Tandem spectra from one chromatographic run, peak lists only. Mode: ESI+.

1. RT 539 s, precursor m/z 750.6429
mz = { 133.0859, 227.2003, 255.2314, 283.2628 };
intensity = { 21, 100, 216, 999 };

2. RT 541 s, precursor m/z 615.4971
mz = { 219.0602, 233.0753, 339.2914, 615.4920 };
intensity = { 141, 49, 35, 999 };

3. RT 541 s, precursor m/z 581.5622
mz = { 254.2474, 282.2787, 283.2619, 325.3209, 326.3049, 343.3316, 563.5503, 564.5337 };
intensity = { 15, 999, 41, 301, 173, 241, 45, 23 };

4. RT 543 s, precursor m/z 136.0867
mz = { 105.9222, 107.0604, 109.0109, 109.0763, 119.0604, 121.0638, 136.0868 };
intensity = { 10, 14, 39, 293, 60, 12, 999 };

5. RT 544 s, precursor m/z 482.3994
mz = { 105.0701, 107.0858, 108.0809, 109.1014, 121.1012, 123.1170, 133.1011, 135.1169, 137.1323, 138.0913, 147.1166, 149.1323, 464.3873, 482.3985 };
intensity = { 200, 623, 286, 436, 420, 289, 259, 221, 203, 532, 167, 321, 174, 999 };

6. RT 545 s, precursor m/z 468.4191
mz = { 107.0858, 109.1014, 121.1012, 123.1169, 126.0914, 135.1169, 137.1323, 147.1168, 149.1322, 152.1433, 220.2056, 342.3147, 410.3775, 468.4196 };
intensity = { 397, 434, 302, 252, 315, 274, 232, 256, 235, 560, 320, 279, 564, 999 };

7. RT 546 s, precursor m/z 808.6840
mz = { 117.0910, 133.0859, 177.1118, 241.2166, 269.2468, 283.2627, 284.2667, 297.2782, 311.2939, 312.2966 };
intensity = { 11, 83, 25, 25, 143, 999, 39, 97, 378, 54 };

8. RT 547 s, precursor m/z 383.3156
mz = { 100.0590, 109.1014, 118.0600, 123.1171, 127.1118, 155.1430, 165.1631, 183.1744, 189.8187, 348.2072, 383.3155 };
intensity = { 20, 931, 20, 152, 999, 28, 65, 272, 20, 23, 319 };

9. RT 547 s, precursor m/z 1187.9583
mz = { 109.1013, 127.1118, 183.1742, 383.3150, 405.2969, 411.3461, 433.3276, 439.3773, 461.3595, 605.4743, 606.4799 };
intensity = { 46, 56, 87, 377, 297, 43, 37, 215, 172, 999, 12 };

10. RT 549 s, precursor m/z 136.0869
mz = { 107.0604, 108.0893, 109.0110, 109.0763, 119.0607, 121.1009, 136.0868 };
intensity = { 17, 12, 15, 306, 63, 12, 999 };

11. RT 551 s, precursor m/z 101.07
mz = { 101.0349, 101.0713, 101.0792, 101.1077 };
intensity = { 743, 999, 143, 547 };

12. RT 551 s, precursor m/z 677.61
mz = { 133.0859, 269.2467, 270.2506, 283.2627, 284.2660, 297.2785, 298.2816, 311.2934, 312.2973 };
intensity = { 28, 76, 57, 999, 820, 126, 116, 80, 32 };

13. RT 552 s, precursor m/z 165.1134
mz = { 107.0607, 109.0765, 110.0714, 111.0795, 111.0918, 122.0714, 123.0668, 123.0799, 123.0917, 124.0870, 125.0948, 138.1026, 148.0866, 165.1134 };
intensity = { 95, 62, 52, 29, 108, 138, 118, 26, 128, 624, 121, 100, 297, 999 };

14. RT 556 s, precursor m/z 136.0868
mz = { 107.0606, 107.0859, 109.0108, 109.0762, 111.1067, 119.0602, 121.0637, 136.0867 };
intensity = { 14, 10, 16, 305, 11, 79, 18, 999 };

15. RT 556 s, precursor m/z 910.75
mz = { 109.1017, 133.0856, 199.1179, 208.0337, 227.2001, 255.2312, 283.2625, 284.2658, 311.2935, 388.0860, 626.7423 };
intensity = { 15, 62, 14, 15, 110, 500, 999, 58, 539, 16, 18 };

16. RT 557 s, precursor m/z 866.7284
mz = { 117.0912, 133.0858, 227.2001, 255.2312, 283.2626, 311.2937, 394.3474 };
intensity = { 27, 43, 30, 392, 999, 442, 38 };

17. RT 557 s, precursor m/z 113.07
mz = { 113.0598, 113.0713, 113.0838, 113.0903, 113.1074 };
intensity = { 112, 594, 129, 844, 999 };

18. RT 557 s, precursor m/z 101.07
mz = { 101.0348, 101.0713, 101.0791, 101.1075 };
intensity = { 649, 999, 130, 398 };

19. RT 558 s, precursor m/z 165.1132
mz = { 107.0603, 109.0766, 111.0794, 111.0916, 122.0712, 123.0669, 123.0800, 123.0915, 124.0870, 125.0949, 137.0961, 138.1027, 148.0867, 165.1135 };
intensity = { 84, 52, 47, 133, 130, 99, 49, 113, 699, 100, 47, 68, 331, 999 };

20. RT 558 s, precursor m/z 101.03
mz = { 101.0349, 101.0713, 101.0792, 101.1077 };
intensity = { 866, 999, 145, 366 };

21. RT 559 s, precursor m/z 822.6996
mz = { 133.0856, 255.2314, 283.2627, 311.2938 };
intensity = { 30, 337, 999, 406 };

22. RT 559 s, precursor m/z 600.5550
mz = { 107.0858, 109.1013, 121.1012, 123.1172, 135.1166, 206.9721, 219.2099, 253.2162, 281.2472, 283.2643, 309.2779, 383.3145, 559.5166, 583.4514 };
intensity = { 35, 34, 111, 42, 104, 28, 92, 145, 507, 55, 999, 109, 47, 169 };

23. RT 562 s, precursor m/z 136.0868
mz = { 107.0607, 109.0112, 109.0763, 119.0605, 121.0640, 121.1016, 136.0868 };
intensity = { 15, 13, 304, 89, 13, 12, 999 };

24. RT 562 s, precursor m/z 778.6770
mz = { 117.0914, 133.0860, 177.1121, 227.1998, 255.2314, 283.2627, 311.2938, 367.2089 };
intensity = { 14, 28, 10, 18, 373, 999, 471, 13 };

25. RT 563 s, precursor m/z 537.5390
mz = { 281.2946, 282.2787, 299.3051 };
intensity = { 228, 999, 137 };

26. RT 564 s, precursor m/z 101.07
mz = { 100.0014, 101.0349, 101.0714, 101.0792, 101.1077 };
intensity = { 11, 754, 999, 156, 411 };

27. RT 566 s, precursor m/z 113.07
mz = { 113.0599, 113.0714, 113.0837, 113.0903, 113.1075 };
intensity = { 103, 398, 104, 742, 999 };

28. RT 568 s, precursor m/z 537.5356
mz = { 281.2946, 282.2787, 299.3050 };
intensity = { 220, 999, 133 };

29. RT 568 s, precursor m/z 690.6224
mz = { 133.0864, 227.2008, 255.2313, 283.2627, 311.2937 };
intensity = { 13, 11, 313, 999, 465 };

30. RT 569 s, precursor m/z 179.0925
mz = { 110.0716, 111.0921, 120.0559, 121.0760, 136.0866, 137.0821, 138.1023, 161.0821, 162.1025, 179.0927 };
intensity = { 11, 12, 52, 18, 27, 999, 63, 23, 39, 204 };

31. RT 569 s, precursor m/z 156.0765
mz = { 106.9531, 110.0715, 111.0918, 114.0664, 115.0507, 138.0665, 139.0739, 140.8244, 156.0795 };
intensity = { 25, 999, 27, 172, 37, 29, 384, 23, 102 };

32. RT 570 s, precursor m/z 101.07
mz = { 101.0349, 101.0713, 101.1077 };
intensity = { 655, 999, 397 };

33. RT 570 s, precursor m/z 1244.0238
mz = { 109.1014, 127.1118, 155.1428, 183.1741, 383.3151, 405.2966, 411.3463, 433.3282, 439.3776, 461.3595, 467.4086, 489.3908, 633.5055, 634.5109 };
intensity = { 46, 28, 24, 70, 116, 93, 260, 218, 126, 97, 113, 82, 999, 18 };

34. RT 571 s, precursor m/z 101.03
mz = { 101.0349, 101.0713, 101.1077 };
intensity = { 747, 999, 365 };

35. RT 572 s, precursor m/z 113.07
mz = { 113.0602, 113.0713, 113.0838, 113.0905, 113.1074 };
intensity = { 126, 548, 181, 766, 999 };

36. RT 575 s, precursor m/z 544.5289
mz = { 107.0706, 109.1011, 241.2161, 255.2314, 255.2583, 269.2469, 283.2627, 297.2783, 311.2938 };
intensity = { 14, 11, 83, 324, 12, 833, 999, 417, 35 };

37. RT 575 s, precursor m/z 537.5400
mz = { 254.2469, 281.2946, 282.2787, 299.3051, 300.0618 };
intensity = { 11, 214, 999, 136, 10 };

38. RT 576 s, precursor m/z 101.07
mz = { 101.0349, 101.0713, 101.1077 };
intensity = { 579, 999, 334 };

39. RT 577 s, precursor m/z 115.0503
mz = { 115.0505, 115.0754, 115.0869, 115.0950, 115.1235 };
intensity = { 999, 268, 418, 826, 256 };

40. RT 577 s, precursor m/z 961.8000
mz = { 323.2556, 339.2892, 424.8014, 451.8651, 512.9717, 585.0578, 608.4530, 661.5369, 961.8022 };
intensity = { 115, 89, 8, 8, 9, 9, 9, 768, 999 };

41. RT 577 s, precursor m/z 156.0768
mz = { 110.0715, 111.0922, 114.0661, 114.1025, 138.0656, 139.0739, 139.1045, 139.1225, 156.0800 };
intensity = { 999, 44, 161, 23, 37, 354, 26, 26, 53 };

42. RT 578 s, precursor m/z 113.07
mz = { 111.0921, 113.0714 };
intensity = { 48, 999 };

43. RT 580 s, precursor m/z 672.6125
mz = { 107.0854, 109.1014, 111.0807, 121.1013, 123.1169, 133.0860, 135.1168, 137.1324, 185.1536, 213.1852, 219.2105, 237.2216, 281.2472, 309.2783 };
intensity = { 24, 34, 36, 127, 44, 25, 81, 24, 32, 25, 119, 31, 999, 484 };

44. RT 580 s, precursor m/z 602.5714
mz = { 151.0970, 227.2003, 229.0014, 255.2314, 269.2469, 283.2627, 297.2776, 311.2938 };
intensity = { 13, 24, 12, 284, 28, 999, 15, 568 };

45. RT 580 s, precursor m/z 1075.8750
mz = { 171.0136, 197.0112, 213.0059, 214.9854, 229.0012, 247.0111, 254.9992, 256.9777, 267.0894, 281.1051, 297.0991, 325.0766, 601.4850, 769.6710 };
intensity = { 245, 225, 414, 272, 999, 299, 95, 90, 181, 256, 90, 208, 497, 210 };

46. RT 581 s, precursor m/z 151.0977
mz = { 105.0701, 107.0606, 107.0857, 109.0648, 109.0763, 109.1014, 110.0715, 111.0793, 122.0713, 123.0798, 124.0870, 133.1015, 134.0713, 151.0977 };
intensity = { 22, 24, 56, 11, 86, 24, 492, 681, 8, 20, 135, 12, 98, 999 };

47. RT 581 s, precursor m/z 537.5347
mz = { 281.2946, 282.2786, 299.3051 };
intensity = { 225, 999, 152 };

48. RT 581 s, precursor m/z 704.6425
mz = { 115.0756, 117.0912, 133.0860, 175.1325, 241.2159, 269.2470, 283.2627, 297.2782, 311.2937, 325.3100, 356.8721, 699.1746 };
intensity = { 15, 39, 19, 11, 12, 999, 50, 593, 293, 46, 11, 11 };

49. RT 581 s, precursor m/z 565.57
mz = { 281.2676, 281.2944, 282.2786, 299.3050, 309.2952, 309.3262, 310.3099, 327.3363 };
intensity = { 10, 252, 980, 134, 16, 213, 999, 147 };

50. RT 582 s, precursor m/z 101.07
mz = { 101.0349, 101.0713, 101.0793, 101.1077 };
intensity = { 640, 999, 133, 371 };

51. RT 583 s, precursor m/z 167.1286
mz = { 109.0764, 110.0713, 110.0840, 111.0920, 112.0872, 121.1013, 124.0871, 125.0823, 125.1076, 126.0662, 126.1028, 149.0230, 150.1025, 167.1289 };
intensity = { 190, 21, 34, 43, 49, 38, 93, 999, 17, 22, 107, 78, 394, 414 };

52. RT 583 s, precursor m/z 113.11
mz = { 111.0917, 113.1075 };
intensity = { 20, 999 };

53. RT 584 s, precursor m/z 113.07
mz = { 113.0598, 113.0714, 113.0838, 113.0905, 113.1075 };
intensity = { 116, 599, 125, 844, 999 };

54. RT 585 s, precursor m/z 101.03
mz = { 101.0349, 101.0713, 101.0792, 101.1077 };
intensity = { 752, 999, 126, 317 };

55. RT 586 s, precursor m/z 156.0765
mz = { 110.0715, 111.0922, 114.0664, 115.0499, 115.1063, 139.0741, 139.1230, 156.0786 };
intensity = { 999, 21, 201, 33, 19, 302, 27, 98 };

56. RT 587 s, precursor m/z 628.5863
mz = { 107.0859, 109.1015, 111.0807, 121.1013, 123.1170, 133.0856, 135.1169, 137.1322, 185.1530, 213.1845, 219.2106, 237.2212, 281.2470, 309.2782 };
intensity = { 37, 46, 49, 149, 44, 29, 87, 33, 35, 31, 122, 36, 999, 474 };

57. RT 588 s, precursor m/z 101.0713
mz = { 101.0349, 101.0713, 101.0792, 101.1077 };
intensity = { 671, 999, 148, 332 };

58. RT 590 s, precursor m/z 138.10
mz = { 110.0717, 111.0919, 121.0762, 123.0792, 138.1024 };
intensity = { 12, 51, 295, 11, 999 };

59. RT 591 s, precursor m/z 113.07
mz = { 113.0597, 113.0713, 113.0835, 113.0904, 113.1074 };
intensity = { 118, 554, 162, 852, 999 };

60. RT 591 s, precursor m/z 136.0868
mz = { 107.0606, 109.0109, 109.0763, 119.0602, 136.0868 };
intensity = { 22, 18, 318, 84, 999 };

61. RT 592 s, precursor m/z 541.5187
mz = { 109.1011, 121.1012, 123.1168, 217.1953, 227.1996, 255.2313, 269.2459, 283.2627, 311.2938, 311.3304 };
intensity = { 14, 12, 14, 12, 59, 306, 14, 999, 552, 14 };

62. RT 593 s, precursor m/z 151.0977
mz = { 105.0702, 107.0605, 107.0856, 108.0558, 109.0647, 109.0762, 109.1013, 110.0715, 111.0793, 123.0795, 124.0869, 133.1008, 134.0712, 151.0976 };
intensity = { 8, 23, 52, 10, 30, 94, 20, 500, 718, 18, 144, 9, 103, 999 };

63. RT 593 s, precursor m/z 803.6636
mz = { 209.7639, 298.8778, 301.1416, 311.2964, 413.2668, 803.6688 };
intensity = { 17, 16, 20, 65, 107, 999 };

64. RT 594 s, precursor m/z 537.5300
mz = { 281.2946, 282.2786, 299.3051 };
intensity = { 218, 999, 127 };

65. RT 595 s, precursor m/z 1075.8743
mz = { 171.0139, 197.0113, 213.0063, 214.9858, 229.0015, 230.0007, 232.9971, 247.0110, 267.0898, 281.1040, 325.0791, 601.4857, 602.4857, 770.6694 };
intensity = { 216, 215, 360, 355, 999, 209, 109, 246, 90, 171, 180, 271, 255, 224 };

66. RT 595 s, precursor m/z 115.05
mz = { 115.0505, 115.0755, 115.0869, 115.0949, 115.1234 };
intensity = { 997, 254, 375, 999, 99 };

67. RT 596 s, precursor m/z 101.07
mz = { 101.0349, 101.0713, 101.1076 };
intensity = { 659, 999, 351 };

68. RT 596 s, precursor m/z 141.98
mz = { 100.0509, 100.0873, 100.9572, 101.0717, 111.0920, 112.0871, 113.1077, 113.9638, 117.9757, 118.9675, 124.0866, 125.0714, 125.1074, 131.9740 };
intensity = { 999, 200, 75, 68, 42, 38, 10, 159, 11, 609, 17, 39, 122, 19 };

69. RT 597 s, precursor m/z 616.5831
mz = { 158.9288, 172.9689, 216.9728, 269.2469, 278.9784, 283.2629, 297.2782, 299.2874, 311.2927, 314.2767, 325.3083, 510.4028, 520.4655, 616.5883 };
intensity = { 27, 26, 26, 999, 28, 391, 462, 35, 421, 29, 38, 28, 29, 224 };

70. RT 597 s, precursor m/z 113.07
mz = { 113.0600, 113.0713, 113.0837, 113.0904, 113.1074 };
intensity = { 129, 590, 159, 790, 999 };

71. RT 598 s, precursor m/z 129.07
mz = { 101.0603, 101.0713, 111.0555, 111.0808, 111.0921, 112.0953 };
intensity = { 16, 25, 13, 44, 92, 999 };

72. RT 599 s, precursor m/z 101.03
mz = { 101.0349, 101.0713, 101.1076 };
intensity = { 791, 999, 282 };

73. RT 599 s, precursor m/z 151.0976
mz = { 105.0701, 107.0608, 107.0859, 109.0650, 109.0763, 109.1015, 110.0715, 111.0793, 123.0797, 123.1162, 124.0871, 133.1014, 134.0711, 151.0977 };
intensity = { 27, 13, 86, 25, 93, 22, 498, 718, 24, 8, 149, 13, 95, 999 };

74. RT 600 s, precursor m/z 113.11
mz = { 113.0597, 113.0714, 113.0837, 113.0905, 113.1074 };
intensity = { 91, 574, 122, 762, 999 };

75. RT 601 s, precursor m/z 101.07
mz = { 101.0349, 101.0713, 101.1077 };
intensity = { 619, 999, 361 };

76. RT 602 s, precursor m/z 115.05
mz = { 115.0501, 115.0756, 115.0869, 115.0950, 115.1232 };
intensity = { 999, 312, 382, 790, 283 };

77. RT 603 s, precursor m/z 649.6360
mz = { 107.1015, 194.8278, 205.8051, 281.2954, 282.2789, 299.3053, 309.3270, 310.3104, 327.3360, 450.5162, 483.9576, 540.7522 };
intensity = { 59, 52, 57, 102, 999, 287, 214, 878, 269, 63, 60, 55 };

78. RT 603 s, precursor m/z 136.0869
mz = { 107.0604, 109.0110, 109.0763, 119.0605, 121.1014, 136.0868 };
intensity = { 13, 21, 320, 58, 16, 999 };

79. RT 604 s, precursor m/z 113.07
mz = { 113.0601, 113.0713, 113.0839, 113.0906, 113.1074 };
intensity = { 111, 543, 137, 813, 999 };

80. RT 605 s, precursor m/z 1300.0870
mz = { 109.1013, 183.1740, 383.3166, 405.2961, 411.3456, 433.3291, 439.3778, 461.3595, 467.4082, 489.3942, 495.4393, 517.4218, 661.5366 };
intensity = { 47, 83, 31, 33, 80, 69, 390, 339, 58, 55, 29, 28, 999 };

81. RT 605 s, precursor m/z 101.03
mz = { 101.0349, 101.0713, 101.1076 };
intensity = { 742, 999, 282 };

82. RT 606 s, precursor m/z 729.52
mz = { 109.1016, 123.1166, 183.1741, 383.3145, 411.3467, 433.3281, 439.3215, 439.3770, 461.3576, 489.3895, 495.4395, 517.4200, 661.5363, 692.3726 };
intensity = { 117, 33, 155, 46, 51, 87, 35, 376, 267, 39, 126, 90, 999, 27 };

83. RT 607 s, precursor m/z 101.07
mz = { 101.0350, 101.0714, 101.1077 };
intensity = { 632, 999, 341 };

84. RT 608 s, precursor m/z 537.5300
mz = { 281.2944, 282.2787, 299.0608, 299.3053, 300.0625 };
intensity = { 210, 999, 20, 144, 17 };

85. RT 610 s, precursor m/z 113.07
mz = { 111.0911, 113.0713 };
intensity = { 48, 999 };

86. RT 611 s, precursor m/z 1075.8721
mz = { 171.0142, 197.0109, 213.0062, 214.9858, 229.0011, 247.0113, 254.9990, 267.0891, 281.1057, 283.0846, 325.0775, 435.2771, 601.4855, 769.6741 };
intensity = { 249, 138, 340, 342, 999, 242, 149, 190, 186, 179, 174, 131, 485, 304 };

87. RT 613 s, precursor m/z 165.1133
mz = { 107.0609, 110.0716, 111.0919, 119.0857, 122.0715, 123.0667, 123.0916, 124.0870, 125.0949, 137.0597, 137.0960, 138.1024, 148.0867, 165.1135 };
intensity = { 88, 47, 98, 51, 141, 133, 134, 700, 109, 47, 57, 76, 365, 999 };

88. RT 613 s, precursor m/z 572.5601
mz = { 107.0706, 269.2471, 283.2627, 297.2785, 311.2937, 325.3096 };
intensity = { 14, 963, 999, 237, 282, 51 };

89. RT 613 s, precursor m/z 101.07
mz = { 101.0349, 101.0713, 101.0792, 101.1077 };
intensity = { 679, 999, 138, 308 };

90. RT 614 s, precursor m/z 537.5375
mz = { 281.2946, 282.2787, 299.3051 };
intensity = { 226, 999, 123 };

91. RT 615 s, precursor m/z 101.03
mz = { 101.0349, 101.0713, 101.1076 };
intensity = { 878, 999, 326 };

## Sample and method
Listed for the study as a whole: Homo sapiens, Felis catus
Acquired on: qExactive
Sample: method: C18 reversed phase, positive mode, QExactive, data-dependent MS/MS; extract: 70% methanol swab extract
Dataset: Fermentation Festival Samples GNPS
